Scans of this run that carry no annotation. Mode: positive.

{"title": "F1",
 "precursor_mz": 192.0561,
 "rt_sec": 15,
 "mz_values": [87.116, 94.997, 97.013, 97.029, 98.977, 101.009, 103.024, 106.025, 107.036, 108.009, 113.010, 113.027, 114.013, 119.016, 125.008, 129.049, 131.019, 133.005, 136.930, 139.026, 143.017, 145.036, 149.033, 155.020, 156.027, 157.033, 159.040, 161.028, 163.047, 165.037, 170.997, 173.029, 175.047, 176.047, 185.031, 186.040],
 "intensity_values": [21, 23, 27, 100, 42, 33, 21, 25, 18, 25, 34, 21, 36, 33, 42, 22, 70, 20, 17, 28, 76, 47, 31, 54, 29, 19, 18, 28, 27, 18, 28, 38, 29, 19, 42, 20]}

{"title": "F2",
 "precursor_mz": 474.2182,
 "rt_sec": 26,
 "mz_values": [85.030, 86.027, 86.097, 87.097, 91.038, 97.029, 115.035, 127.039, 132.102, 132.138, 133.105, 145.049, 151.088, 163.061, 164.066, 174.002, 200.049],
 "intensity_values": [5, 2, 34, 5, 3, 4, 2, 3, 100, 2, 12, 7, 2, 5, 2, 2, 3]}

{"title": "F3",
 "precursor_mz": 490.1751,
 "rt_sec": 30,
 "mz_values": [84.044, 91.040, 92.042, 102.057, 103.065, 110.975, 124.130, 129.054, 130.051, 131.051, 139.020, 147.078, 148.061, 149.063, 163.061, 172.013, 173.049, 195.980, 198.966, 200.043, 204.988, 212.078, 215.972, 220.993, 225.044, 226.000, 227.074, 235.960, 244.103, 246.989, 275.990, 277.001, 281.995, 321.043, 379.026, 398.016],
 "intensity_values": [15, 7, 7, 19, 6, 7, 8, 6, 76, 9, 6, 8, 100, 6, 6, 7, 6, 5, 6, 7, 5, 6, 9, 7, 6, 6, 6, 6, 6, 6, 6, 11, 6, 8, 5, 6]}

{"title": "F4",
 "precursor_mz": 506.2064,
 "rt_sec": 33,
 "mz_values": [82.927, 85.028, 86.038, 101.059, 103.054, 104.058, 105.053, 107.054, 120.037, 120.081, 121.085, 127.041, 128.978, 130.056, 131.048, 144.067, 145.050, 146.056, 147.066, 149.060, 163.062, 163.794, 164.915, 166.033, 166.087, 167.091, 184.096, 189.007, 246.004, 249.951, 255.089, 258.135, 279.039, 320.122, 337.039, 365.107],
 "intensity_values": [3, 7, 3, 4, 8, 3, 3, 5, 3, 100, 15, 6, 3, 3, 9, 3, 7, 3, 3, 8, 9, 4, 3, 3, 99, 10, 3, 3, 3, 3, 5, 4, 4, 3, 3, 4]}

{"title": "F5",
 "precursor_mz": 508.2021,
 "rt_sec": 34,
 "mz_values": [91.039, 102.045, 103.052, 120.081, 121.084, 129.057, 131.050, 147.066, 149.060, 166.086, 167.091, 168.091, 279.037, 347.090, 365.111, 424.231],
 "intensity_values": [3, 3, 7, 99, 14, 3, 7, 2, 11, 100, 16, 5, 4, 2, 4, 2]}

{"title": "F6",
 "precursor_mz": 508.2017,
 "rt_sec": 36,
 "mz_values": [83.052, 103.054, 107.049, 110.912, 120.080, 121.086, 127.036, 131.050, 132.050, 145.050, 147.064, 149.060, 163.063, 166.087, 167.090, 169.088, 215.105, 248.993, 279.036, 306.938, 331.113, 365.044, 365.104],
 "intensity_values": [3, 6, 2, 2, 100, 13, 2, 6, 3, 3, 2, 9, 3, 58, 6, 3, 2, 2, 2, 2, 2, 2, 7]}

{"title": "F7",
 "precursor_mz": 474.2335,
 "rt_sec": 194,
 "mz_values": [48.011, 69.036, 99.045, 102.090, 108.049, 110.097, 115.037, 116.053, 123.117, 124.119, 125.122, 129.111, 144.105, 159.029, 159.065, 160.080, 167.079, 194.119, 195.023, 203.056, 216.123, 217.125, 236.969, 244.019, 258.144, 260.111, 260.237, 283.021, 289.120, 292.159, 329.408, 335.042, 394.913, 406.901, 441.163, 474.230],
 "intensity_values": [7, 10, 10, 18, 10, 7, 12, 7, 14, 8, 6, 6, 8, 12, 72, 7, 11, 7, 7, 9, 100, 19, 6, 9, 7, 20, 6, 6, 7, 6, 7, 7, 7, 7, 6, 24]}

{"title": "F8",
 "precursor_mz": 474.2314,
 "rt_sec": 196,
 "mz_values": [84.078, 102.095, 107.069, 115.042, 123.117, 124.043, 125.064, 142.048, 153.045, 154.059, 156.012, 156.080, 161.008, 167.118, 168.117, 171.109, 186.124, 189.015, 199.122, 203.056, 204.061, 214.132, 216.122, 225.144, 230.091, 233.077, 246.069, 258.966, 260.113, 260.160, 286.126, 339.213, 350.706, 353.090, 364.399, 474.228],
 "intensity_values": [8, 8, 10, 16, 20, 8, 8, 8, 8, 8, 16, 18, 9, 8, 12, 8, 9, 10, 11, 42, 13, 9, 39, 8, 9, 8, 9, 9, 100, 19, 14, 10, 8, 8, 8, 32]}

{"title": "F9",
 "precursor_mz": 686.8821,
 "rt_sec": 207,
 "mz_values": [110.071, 119.082, 159.113, 178.050, 183.149, 195.077, 202.122, 205.117, 211.145, 212.104, 230.114, 231.115, 252.108, 265.130, 282.180, 298.178, 308.182, 325.186, 334.190, 365.206, 365.710, 366.204, 379.171, 405.226, 413.732, 415.254, 448.232, 449.234, 450.305, 456.274, 456.775, 519.266, 572.327, 572.836, 615.360, 666.355],
 "intensity_values": [22, 58, 9, 9, 53, 53, 14, 34, 40, 16, 100, 13, 23, 9, 29, 9, 12, 12, 12, 31, 12, 9, 8, 11, 15, 14, 30, 8, 8, 12, 11, 16, 12, 12, 9, 10]}

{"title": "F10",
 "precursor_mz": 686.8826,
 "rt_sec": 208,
 "mz_values": [110.071, 119.082, 140.072, 159.110, 178.051, 183.150, 195.077, 202.119, 205.120, 211.144, 212.105, 230.113, 231.116, 252.110, 282.183, 283.182, 308.188, 325.186, 334.187, 365.208, 365.707, 379.174, 379.231, 413.731, 414.234, 415.248, 420.233, 448.228, 456.278, 519.267, 545.277, 572.325, 587.365, 615.362, 632.351, 658.365],
 "intensity_values": [27, 79, 14, 12, 9, 50, 38, 17, 19, 54, 19, 100, 14, 34, 38, 11, 9, 10, 10, 29, 12, 16, 14, 13, 11, 13, 13, 17, 21, 17, 10, 19, 10, 14, 10, 13]}

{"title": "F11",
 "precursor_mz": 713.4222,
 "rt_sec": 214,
 "mz_values": [84.044, 90.874, 102.057, 115.056, 123.120, 129.102, 141.074, 159.066, 166.161, 173.199, 176.088, 199.139, 213.089, 215.137, 216.123, 217.125, 226.117, 231.136, 285.179, 287.186, 298.202, 324.208, 333.193, 431.290, 437.368, 459.270, 499.305, 499.853, 500.304, 509.342, 533.750, 567.313, 575.772, 598.729, 606.796, 713.416],
 "intensity_values": [15, 9, 11, 8, 23, 8, 9, 23, 11, 9, 9, 9, 10, 9, 100, 11, 13, 9, 27, 9, 55, 15, 8, 9, 9, 12, 24, 8, 10, 9, 9, 9, 9, 9, 11, 34]}

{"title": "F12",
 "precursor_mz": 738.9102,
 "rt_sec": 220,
 "mz_values": [115.088, 129.101, 147.114, 148.115, 169.134, 170.136, 183.149, 197.129, 198.122, 199.115, 211.145, 212.145, 226.118, 227.107, 244.166, 245.168, 261.094, 310.211, 311.215, 312.192, 340.187, 341.203, 343.234, 408.266, 424.226, 452.216, 471.756, 535.320, 565.308, 583.262, 584.307, 585.303, 600.264, 644.013, 699.344, 738.907],
 "intensity_values": [24, 15, 27, 18, 17, 13, 72, 28, 34, 15, 100, 19, 59, 44, 75, 13, 22, 39, 13, 12, 38, 17, 23, 13, 14, 28, 14, 20, 18, 12, 16, 18, 14, 23, 14, 22]}

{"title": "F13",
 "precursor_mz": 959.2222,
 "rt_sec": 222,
 "mz_values": [101.067, 143.123, 159.109, 172.117, 183.151, 184.151, 185.092, 211.146, 212.147, 222.094, 224.142, 229.014, 251.103, 284.155, 286.178, 287.045, 287.181, 313.119, 316.152, 353.145, 366.139, 385.241, 479.248, 492.229, 527.298, 616.658, 650.302, 657.632, 668.279, 682.266, 728.459, 730.429, 746.858, 787.884, 827.014, 844.864],
 "intensity_values": [6, 7, 7, 6, 29, 10, 6, 22, 7, 7, 8, 6, 7, 8, 100, 12, 11, 7, 6, 7, 7, 9, 8, 7, 7, 7, 8, 9, 7, 8, 7, 6, 7, 8, 7, 8]}

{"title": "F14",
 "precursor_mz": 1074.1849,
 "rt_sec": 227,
 "mz_values": [86.099, 171.154, 183.151, 184.153, 189.125, 190.129, 197.129, 199.147, 211.144, 212.150, 213.115, 215.134, 217.086, 274.171, 286.176, 287.181, 288.183, 315.132, 385.247, 385.291, 399.227, 401.239, 406.909, 515.344, 566.390, 745.680, 767.908, 840.331, 905.221, 931.631, 939.767, 940.122, 941.126, 941.449, 972.781, 978.829],
 "intensity_values": [3, 4, 20, 4, 5, 5, 4, 5, 29, 3, 4, 5, 5, 4, 100, 18, 6, 4, 5, 4, 4, 6, 3, 3, 4, 4, 3, 4, 5, 4, 4, 4, 3, 3, 4, 3]}

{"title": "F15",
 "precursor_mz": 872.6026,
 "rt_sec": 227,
 "mz_values": [85.876, 103.063, 129.102, 130.111, 155.078, 156.052, 157.134, 157.159, 158.134, 163.187, 169.131, 183.150, 184.154, 185.132, 189.123, 211.147, 212.008, 226.120, 228.178, 240.150, 244.093, 286.177, 287.177, 305.116, 310.820, 322.200, 350.211, 428.222, 494.225, 501.757, 502.871, 650.220, 699.891, 785.882, 815.451, 843.454],
 "intensity_values": [10, 9, 15, 9, 7, 7, 31, 9, 10, 8, 7, 51, 8, 14, 11, 17, 7, 12, 7, 13, 18, 100, 19, 8, 7, 8, 10, 15, 7, 8, 8, 7, 8, 8, 10, 7]}

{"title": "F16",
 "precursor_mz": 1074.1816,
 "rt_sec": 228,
 "mz_values": [88.002, 138.054, 176.986, 183.152, 204.084, 211.086, 211.146, 211.176, 212.147, 215.108, 227.071, 274.094, 286.176, 287.174, 385.242, 492.750, 503.125, 524.772, 616.895, 683.881, 693.783, 723.296, 775.003, 801.911, 848.346, 867.425, 873.290, 888.150, 891.720, 925.930, 939.047, 940.790, 946.463, 956.175, 1009.003, 1039.501],
 "intensity_values": [8, 8, 7, 26, 14, 8, 14, 8, 8, 9, 8, 9, 100, 33, 11, 7, 8, 7, 8, 8, 8, 8, 9, 8, 8, 8, 7, 7, 7, 7, 8, 7, 9, 9, 7, 8]}

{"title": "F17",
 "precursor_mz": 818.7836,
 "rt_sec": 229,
 "mz_values": [87.102, 98.062, 104.055, 115.089, 136.078, 169.136, 171.150, 195.103, 197.129, 198.126, 199.143, 200.150, 211.143, 226.118, 227.103, 283.126, 296.195, 297.213, 310.213, 312.179, 312.226, 313.232, 317.146, 340.185, 381.733, 395.229, 422.239, 438.250, 563.295, 565.296, 600.269, 601.283, 696.346, 699.352, 719.892, 741.448],
 "intensity_values": [13, 12, 16, 18, 16, 32, 44, 14, 22, 18, 69, 42, 21, 100, 29, 15, 18, 12, 22, 13, 13, 16, 17, 24, 12, 13, 12, 14, 12, 15, 17, 13, 13, 13, 20, 12]}

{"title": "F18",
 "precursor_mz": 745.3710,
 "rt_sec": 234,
 "mz_values": [84.087, 87.102, 110.066, 120.080, 129.051, 156.099, 164.921, 169.138, 171.078, 183.151, 184.153, 185.054, 186.086, 203.068, 211.143, 212.159, 235.118, 242.165, 247.084, 286.177, 287.180, 301.112, 329.111, 329.192, 357.183, 418.914, 471.266, 516.920, 518.602, 546.193, 567.246, 591.300, 616.293, 625.615, 656.220, 729.339],
 "intensity_values": [13, 14, 11, 11, 11, 12, 11, 11, 11, 39, 16, 11, 11, 16, 29, 10, 11, 11, 11, 100, 14, 11, 12, 11, 11, 11, 11, 12, 13, 10, 12, 12, 11, 12, 11, 13]}

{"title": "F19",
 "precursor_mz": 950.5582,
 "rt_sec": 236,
 "mz_values": [52.954, 115.041, 145.044, 169.141, 183.145, 195.126, 197.124, 199.122, 226.119, 233.131, 234.131, 261.124, 279.135, 279.175, 354.168, 356.199, 368.257, 376.189, 377.186, 453.249, 454.245, 521.268, 524.334, 541.497, 550.331, 632.396, 648.438, 663.405, 664.885, 712.941, 713.431, 762.495, 762.964, 812.812, 859.545, 893.056],
 "intensity_values": [17, 16, 17, 18, 16, 18, 37, 16, 33, 49, 21, 85, 24, 20, 32, 18, 16, 100, 21, 28, 24, 20, 16, 16, 24, 16, 30, 21, 16, 29, 17, 25, 27, 17, 20, 19]}

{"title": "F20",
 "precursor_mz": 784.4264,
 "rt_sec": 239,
 "mz_values": [110.071, 118.087, 132.078, 136.079, 159.116, 169.133, 183.149, 184.068, 197.130, 198.086, 205.120, 215.140, 226.084, 230.115, 239.113, 243.111, 243.136, 252.108, 253.108, 280.163, 298.178, 355.121, 365.207, 372.153, 379.230, 413.735, 426.237, 448.232, 464.226, 470.766, 485.233, 535.280, 615.359, 687.380, 740.385, 741.364],
 "intensity_values": [27, 25, 28, 36, 30, 50, 43, 21, 37, 28, 40, 39, 26, 21, 26, 100, 24, 50, 21, 32, 37, 21, 31, 59, 25, 28, 22, 35, 28, 23, 54, 21, 31, 30, 28, 20]}

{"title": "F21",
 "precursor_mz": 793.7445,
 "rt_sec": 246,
 "mz_values": [124.079, 126.160, 167.081, 183.146, 185.055, 185.092, 185.133, 209.089, 211.143, 213.086, 225.120, 226.114, 243.149, 280.166, 284.125, 287.968, 302.132, 311.085, 328.124, 333.060, 339.205, 340.212, 354.178, 399.151, 408.109, 425.132, 443.146, 487.285, 514.177, 622.673, 660.343, 706.893, 755.906, 763.922, 764.939, 765.433],
 "intensity_values": [21, 21, 21, 45, 26, 31, 19, 25, 89, 100, 23, 22, 21, 26, 56, 22, 23, 19, 21, 55, 51, 20, 23, 22, 19, 21, 20, 19, 41, 19, 30, 25, 26, 90, 25, 34]}

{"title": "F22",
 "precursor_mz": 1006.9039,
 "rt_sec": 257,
 "mz_values": [93.044, 120.073, 155.080, 169.072, 184.080, 211.141, 226.121, 227.104, 244.130, 245.128, 246.038, 262.084, 280.186, 295.168, 298.171, 323.168, 379.228, 426.231, 439.202, 468.275, 504.248, 510.836, 512.226, 519.272, 580.298, 663.374, 680.807, 729.398, 757.363, 786.467, 817.193, 832.826, 855.837, 868.720, 883.624, 900.819],
 "intensity_values": [17, 15, 14, 16, 16, 26, 24, 24, 100, 14, 14, 16, 19, 21, 21, 17, 15, 18, 15, 15, 40, 15, 23, 15, 17, 18, 16, 15, 15, 16, 15, 15, 20, 17, 15, 18]}

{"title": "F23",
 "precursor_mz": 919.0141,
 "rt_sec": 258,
 "mz_values": [86.096, 101.072, 110.070, 136.075, 156.092, 169.134, 172.108, 183.151, 197.132, 200.104, 205.120, 211.144, 227.179, 230.114, 243.112, 268.161, 280.165, 281.168, 282.177, 296.158, 298.176, 308.187, 313.187, 314.189, 334.184, 381.251, 413.716, 426.232, 426.270, 448.232, 572.327, 572.829, 573.324, 666.359, 862.482, 863.473],
 "intensity_values": [39, 68, 55, 100, 36, 51, 49, 93, 68, 76, 37, 75, 42, 82, 48, 40, 77, 44, 86, 37, 85, 37, 89, 52, 45, 42, 37, 43, 76, 62, 64, 40, 40, 36, 72, 57]}

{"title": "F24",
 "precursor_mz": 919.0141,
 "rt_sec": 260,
 "mz_values": [84.044, 111.069, 129.109, 130.054, 136.076, 155.082, 169.095, 169.132, 183.086, 183.151, 187.091, 198.125, 205.119, 214.086, 226.116, 227.098, 229.119, 251.156, 252.105, 269.166, 326.165, 367.225, 389.242, 400.244, 415.255, 422.233, 426.234, 427.228, 507.746, 519.269, 616.304, 649.131, 658.358, 718.424, 741.357, 763.462],
 "intensity_values": [38, 47, 37, 38, 40, 40, 52, 53, 38, 99, 39, 36, 100, 36, 74, 62, 39, 60, 70, 49, 39, 41, 45, 37, 38, 45, 43, 41, 40, 40, 37, 37, 45, 39, 38, 54]}

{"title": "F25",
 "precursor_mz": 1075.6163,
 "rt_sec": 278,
 "mz_values": [126.053, 169.130, 183.150, 184.153, 187.145, 198.128, 205.118, 209.093, 213.159, 215.139, 226.117, 229.126, 261.122, 280.172, 286.177, 310.207, 323.170, 340.173, 341.215, 345.173, 354.176, 378.209, 384.219, 413.201, 426.246, 436.254, 448.258, 453.242, 511.295, 565.289, 572.829, 577.308, 624.357, 689.364, 691.349, 740.399],
 "intensity_values": [18, 26, 43, 18, 20, 24, 19, 22, 54, 100, 87, 21, 26, 24, 20, 25, 27, 19, 21, 21, 41, 19, 20, 22, 21, 21, 24, 23, 21, 20, 25, 20, 19, 25, 25, 20]}

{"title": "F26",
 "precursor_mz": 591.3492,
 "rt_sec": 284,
 "mz_values": [91.054, 105.068, 117.070, 178.080, 191.085, 192.089, 193.098, 205.098, 207.113, 233.133, 234.135, 278.190, 279.194, 280.201],
 "intensity_values": [2, 4, 7, 3, 3, 3, 2, 3, 3, 23, 8, 100, 27, 3]}

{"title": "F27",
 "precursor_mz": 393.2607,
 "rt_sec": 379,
 "mz_values": [58.046, 83.048, 95.074, 116.970, 128.949, 131.088, 143.002, 149.022, 157.089, 167.033, 168.106, 169.092, 173.099, 181.114, 185.046, 195.128, 198.027, 199.100, 201.006, 201.076, 207.105, 213.940, 215.992, 228.978, 245.050, 247.134, 249.114, 249.157, 268.091, 276.197, 281.082, 309.168, 311.170, 319.139, 338.994, 393.260],
 "intensity_values": [9, 11, 12, 11, 13, 9, 13, 13, 13, 10, 11, 12, 10, 12, 10, 10, 12, 12, 11, 10, 11, 12, 9, 11, 10, 12, 15, 14, 11, 9, 11, 12, 9, 10, 10, 100]}

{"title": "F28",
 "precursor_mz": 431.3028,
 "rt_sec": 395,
 "mz_values": [95.085, 109.101, 112.028, 121.032, 127.836, 131.002, 149.012, 153.008, 167.023, 183.174, 185.037, 191.024, 203.069, 203.113, 212.120, 223.049, 224.053, 239.131, 257.142, 257.209, 258.145, 261.128, 262.141, 275.154, 276.157, 293.161, 294.196, 294.695, 295.194, 297.201, 313.168, 331.180, 332.185, 333.195, 349.190, 350.194],
 "intensity_values": [8, 9, 79, 10, 6, 72, 64, 8, 38, 21, 10, 7, 7, 78, 11, 94, 12, 25, 41, 14, 8, 6, 6, 89, 22, 34, 74, 13, 10, 8, 10, 100, 24, 7, 76, 20]}

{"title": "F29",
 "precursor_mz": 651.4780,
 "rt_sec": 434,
 "mz_values": [206.092, 207.100, 207.137, 208.103, 209.105, 247.082, 319.224, 325.233, 334.162, 335.222, 337.171, 337.234, 338.237, 341.204, 347.217, 353.196, 371.213, 649.453],
 "intensity_values": [3, 100, 3, 14, 5, 3, 6, 3, 2, 2, 3, 52, 17, 5, 4, 3, 2, 8]}

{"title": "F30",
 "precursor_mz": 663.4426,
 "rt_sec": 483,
 "mz_values": [166.096, 195.099, 205.118, 207.102, 219.135, 220.139, 234.124, 241.115, 243.098, 247.131, 248.133, 249.138, 251.125, 259.203, 261.146, 267.120, 268.125, 269.117, 289.187, 297.128, 299.194, 317.207, 318.214, 319.228, 320.231, 335.222, 350.204, 351.212, 352.219, 367.210, 403.244, 404.247, 419.320, 420.309, 491.344, 563.347],
 "intensity_values": [5, 16, 3, 3, 7, 4, 3, 4, 4, 100, 15, 3, 18, 5, 7, 9, 3, 3, 3, 7, 4, 11, 7, 5, 3, 4, 3, 12, 4, 6, 17, 5, 4, 3, 3, 6]}

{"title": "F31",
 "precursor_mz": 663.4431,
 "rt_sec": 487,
 "mz_values": [95.087, 107.082, 134.101, 137.063, 137.131, 149.102, 195.100, 198.187, 209.115, 219.183, 227.117, 245.154, 247.132, 248.132, 249.145, 250.124, 251.121, 261.150, 291.155, 297.130, 297.179, 298.137, 313.273, 317.209, 322.122, 330.192, 331.231, 333.204, 333.247, 335.079, 335.222, 344.186, 351.219, 357.120, 360.233, 403.251],
 "intensity_values": [12, 13, 12, 12, 17, 12, 53, 14, 18, 12, 13, 14, 100, 19, 16, 12, 13, 13, 13, 44, 12, 14, 15, 16, 14, 13, 18, 19, 15, 13, 12, 12, 19, 12, 14, 16]}

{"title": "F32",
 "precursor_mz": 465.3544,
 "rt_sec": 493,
 "mz_values": [109.103, 120.990, 121.110, 132.982, 134.020, 136.821, 141.003, 144.081, 145.102, 152.934, 158.010, 161.129, 167.139, 171.134, 199.100, 239.150, 249.166, 258.148, 271.225, 281.172, 286.086, 298.363, 299.197, 303.809, 315.191, 316.004, 321.797, 329.361, 349.208, 353.227, 360.120, 402.913, 416.314, 420.302, 422.792, 465.356],
 "intensity_values": [10, 15, 14, 12, 21, 11, 11, 13, 16, 12, 12, 12, 11, 12, 12, 13, 13, 10, 12, 11, 13, 12, 10, 10, 15, 14, 12, 14, 11, 11, 10, 12, 10, 11, 10, 100]}

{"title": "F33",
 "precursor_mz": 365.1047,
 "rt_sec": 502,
 "mz_values": [90.975, 107.090, 109.094, 110.104, 129.001, 149.097, 158.965, 159.122, 162.999, 163.078, 164.003, 170.998, 173.830, 177.087, 181.953, 185.036, 197.030, 205.079, 211.109, 222.150, 235.146, 235.799, 262.011, 264.274, 299.212, 305.080, 305.204, 305.238, 307.228, 317.175, 325.369, 330.213, 347.105, 347.224, 363.213, 365.104],
 "intensity_values": [10, 12, 10, 11, 11, 13, 13, 14, 8, 13, 13, 10, 8, 10, 10, 8, 10, 8, 10, 10, 9, 9, 13, 8, 12, 10, 9, 9, 9, 8, 9, 11, 10, 8, 10, 100]}

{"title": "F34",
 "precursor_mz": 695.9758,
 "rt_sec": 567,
 "mz_values": [80.957, 87.045, 87.978, 117.091, 156.011, 157.123, 162.931, 177.119, 184.893, 194.960, 200.123, 203.128, 209.053, 213.015, 233.981, 242.287, 253.190, 255.160, 268.969, 269.873, 286.841, 326.844, 332.984, 344.087, 363.081, 365.106, 463.255, 475.297, 497.800, 515.321, 533.322, 627.266, 675.459, 675.953, 693.480],
 "intensity_values": [30, 100, 26, 47, 26, 48, 22, 32, 50, 23, 26, 78, 28, 42, 24, 31, 28, 23, 23, 29, 23, 33, 24, 23, 26, 50, 25, 24, 26, 24, 26, 22, 26, 40, 23]}

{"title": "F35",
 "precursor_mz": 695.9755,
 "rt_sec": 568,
 "mz_values": [87.045, 88.049, 115.078, 126.092, 156.986, 184.894, 200.123, 202.906, 203.127, 215.165, 218.918, 225.879, 255.154, 261.176, 283.127, 318.182, 318.896, 320.203, 357.199, 359.206, 363.256, 366.106, 400.943, 429.331, 453.798, 457.274, 475.297, 489.911, 591.367, 633.550, 647.420, 675.937, 676.622, 689.435, 693.459, 694.443],
 "intensity_values": [100, 24, 18, 16, 18, 18, 20, 16, 49, 16, 15, 15, 26, 15, 18, 15, 15, 15, 18, 25, 15, 16, 16, 16, 17, 17, 20, 17, 22, 17, 15, 19, 17, 18, 19, 15]}

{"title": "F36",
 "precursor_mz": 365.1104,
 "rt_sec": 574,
 "mz_values": [95.087, 107.085, 110.101, 130.072, 136.117, 137.137, 145.104, 149.043, 149.133, 158.973, 161.113, 163.153, 165.119, 174.078, 179.073, 179.121, 184.893, 186.887, 189.018, 190.159, 196.082, 203.054, 235.182, 240.076, 243.104, 264.161, 265.005, 306.187, 307.207, 319.143, 319.242, 347.104, 351.683, 361.174, 363.278, 365.110],
 "intensity_values": [8, 10, 6, 9, 6, 9, 6, 8, 12, 7, 8, 8, 8, 7, 6, 9, 21, 7, 6, 9, 6, 6, 7, 7, 8, 7, 7, 6, 6, 8, 7, 11, 6, 7, 7, 100]}

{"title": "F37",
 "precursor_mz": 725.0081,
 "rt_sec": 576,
 "mz_values": [87.046, 115.077, 117.095, 157.089, 157.127, 173.123, 175.142, 184.894, 192.045, 200.119, 203.133, 206.145, 218.924, 226.955, 227.126, 229.143, 255.165, 259.165, 261.172, 266.153, 268.053, 341.195, 365.108, 366.122, 417.251, 418.258, 444.777, 457.315, 489.089, 533.335, 546.755, 677.441, 688.642, 707.456, 721.527, 721.967],
 "intensity_values": [100, 30, 29, 28, 43, 34, 28, 31, 28, 31, 76, 36, 29, 31, 30, 31, 39, 30, 36, 33, 32, 36, 45, 38, 32, 34, 30, 29, 30, 29, 29, 30, 31, 44, 37, 30]}

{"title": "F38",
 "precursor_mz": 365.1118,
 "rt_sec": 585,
 "mz_values": [88.078, 90.980, 109.100, 112.111, 149.102, 157.025, 158.968, 163.001, 177.164, 183.108, 184.892, 185.050, 187.146, 196.066, 198.078, 203.906, 234.760, 235.101, 235.125, 238.153, 240.114, 243.024, 243.099, 258.872, 305.086, 305.132, 306.083, 307.087, 319.262, 322.309, 327.134, 347.095, 348.122, 349.110, 363.181, 365.111],
 "intensity_values": [4, 4, 6, 3, 4, 3, 7, 3, 3, 3, 8, 7, 3, 3, 3, 3, 4, 3, 3, 4, 5, 3, 3, 3, 9, 3, 3, 3, 3, 3, 4, 6, 3, 5, 4, 100]}

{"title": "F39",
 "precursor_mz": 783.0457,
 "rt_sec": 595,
 "mz_values": [87.046, 107.968, 118.099, 175.135, 177.124, 181.133, 197.122, 200.120, 203.135, 226.952, 229.150, 234.181, 261.175, 288.983, 291.730, 303.170, 313.737, 319.224, 341.194, 357.197, 399.241, 417.253, 443.261, 459.431, 469.692, 483.208, 495.352, 515.320, 533.342, 573.404, 762.514, 764.019, 765.524],
 "intensity_values": [100, 17, 22, 43, 18, 17, 25, 20, 44, 24, 33, 26, 52, 18, 22, 21, 18, 19, 23, 18, 24, 38, 19, 19, 22, 19, 18, 18, 18, 20, 19, 22, 21]}

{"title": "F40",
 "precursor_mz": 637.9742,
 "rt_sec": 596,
 "mz_values": [104.093, 115.111, 172.102, 173.120, 173.155, 174.998, 175.135, 184.899, 200.955, 208.031, 213.029, 226.971, 233.081, 233.920, 237.111, 242.925, 267.045, 282.287, 284.816, 286.188, 297.904, 335.040, 339.260, 352.809, 365.111, 381.196, 387.251, 407.317, 419.364, 421.051, 443.307, 455.180, 463.085, 470.433, 549.399, 635.453],
 "intensity_values": [78, 68, 70, 58, 100, 78, 66, 66, 63, 62, 63, 70, 64, 59, 70, 64, 78, 73, 67, 60, 59, 77, 68, 74, 92, 66, 61, 59, 64, 67, 68, 72, 64, 61, 61, 60]}

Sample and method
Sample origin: Homo sapiens
Mass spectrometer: maXis
Sample: material: breast milk; method: RPLC positive mode, maXis impact HD
Data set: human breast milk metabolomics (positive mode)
